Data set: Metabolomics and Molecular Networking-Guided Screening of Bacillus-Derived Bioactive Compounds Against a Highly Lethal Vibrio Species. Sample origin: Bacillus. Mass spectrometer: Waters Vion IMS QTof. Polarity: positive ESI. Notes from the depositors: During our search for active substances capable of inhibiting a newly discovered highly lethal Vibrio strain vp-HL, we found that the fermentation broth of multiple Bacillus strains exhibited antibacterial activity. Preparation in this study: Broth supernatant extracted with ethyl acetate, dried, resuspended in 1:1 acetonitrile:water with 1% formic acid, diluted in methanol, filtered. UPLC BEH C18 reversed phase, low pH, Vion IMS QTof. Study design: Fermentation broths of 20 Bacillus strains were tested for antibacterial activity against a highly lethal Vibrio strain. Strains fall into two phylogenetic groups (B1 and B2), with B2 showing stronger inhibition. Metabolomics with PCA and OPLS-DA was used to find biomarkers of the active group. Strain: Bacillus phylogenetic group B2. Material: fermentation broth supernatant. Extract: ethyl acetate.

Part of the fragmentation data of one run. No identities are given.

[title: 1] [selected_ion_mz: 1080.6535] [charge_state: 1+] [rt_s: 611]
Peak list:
mass=254.248, I=30
mass=281.297, I=6
mass=282.279, I=69
mass=309.327, I=5
mass=310.311, I=26
mass=311.315, I=6
mass=523.600, I=8
mass=560.521, I=35
mass=614.564, I=4
mass=685.450, I=11
mass=733.544, I=4
mass=1058.673, I=100
mass=1074.646, I=5
mass=1080.654, I=94

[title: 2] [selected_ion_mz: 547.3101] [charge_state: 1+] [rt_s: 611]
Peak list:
mass=359.241, I=100
mass=378.760, I=25
mass=379.267, I=18
mass=386.742, I=19
mass=387.245, I=20
mass=439.224, I=33
mass=441.246, I=18
mass=488.288, I=24
mass=499.228, I=38
mass=508.291, I=15
mass=516.296, I=15
mass=525.290, I=16

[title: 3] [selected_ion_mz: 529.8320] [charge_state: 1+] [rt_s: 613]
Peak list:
mass=359.241, I=100
mass=378.760, I=25
mass=439.224, I=33
mass=488.288, I=24
mass=497.229, I=64
mass=508.291, I=15
mass=516.303, I=23

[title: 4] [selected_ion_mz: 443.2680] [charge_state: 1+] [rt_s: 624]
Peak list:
mass=323.226, I=100
mass=344.877, I=7
